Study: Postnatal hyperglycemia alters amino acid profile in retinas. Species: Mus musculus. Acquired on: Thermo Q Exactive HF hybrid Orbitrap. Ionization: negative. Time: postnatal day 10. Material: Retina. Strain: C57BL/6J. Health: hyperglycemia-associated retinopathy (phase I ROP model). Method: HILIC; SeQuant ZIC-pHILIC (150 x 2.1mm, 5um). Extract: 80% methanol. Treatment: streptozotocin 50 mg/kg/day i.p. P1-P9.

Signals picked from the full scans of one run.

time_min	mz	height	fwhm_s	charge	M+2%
0.08	311.168	3.4e5	7	-	-
0.08	146.965	2.3e5	6	-	-
0.08	325.184	2.2e5	10	-	-
0.13	112.050	2.8e6	8	1	18
0.13	84.008	2.3e6	8	1	-
0.13	102.055	1.8e6	6	1	-
0.13	255.233	1.8e6	8	1	1
0.13	143.070	1.2e6	6	1	-
0.13	157.122	1.1e6	9	-	-
0.13	88.039	9.9e5	8	1	-
0.13	130.086	9.8e5	7	1	-
0.13	134.046	8.0e5	8	1	-
0.13	157.086	7.9e5	6	1	-
0.13	116.070	5.3e5	6	-	-
0.13	171.102	4.9e5	6	1	-
0.13	137.103	3.4e5	6	-	-
0.13	199.169	3.4e5	8	1	-
0.13	91.039	3.2e5	6	-	-
0.13	131.070	3.1e5	6	-	-
0.13	185.154	2.9e5	8	1	-
0.13	96.969	2.8e5	6	-	-
0.13	155.070	2.4e5	6	-	-
0.13	185.117	2.2e5	6	-	-
0.13	117.018	2.2e5	9	-	-
0.15	73.028	1.3e6	9	1	-
0.15	215.009	8.5e5	11	1	-
0.15	87.044	6.7e5	9	-	-
0.15	283.264	5.2e5	9	1	-
0.15	80.964	3.9e5	8	-	-
0.15	129.091	3.4e5	9	1	13
0.15	146.024	3.1e5	8	-	-
0.15	93.033	2.8e5	13	1	-
0.15	219.175	2.4e5	13	1	-
0.23	116.927	2.4e5	15	-	-
0.23	162.959	2.3e5	129	-	-
0.84	107.043	4.8e5	31	-	-
1.07	106.040	1.3e7	137	1	-
1.07	109.039	1.7e6	137	-	-
1.07	132.055	1.2e6	137	-	-
1.07	145.051	1.1e6	131	1	3
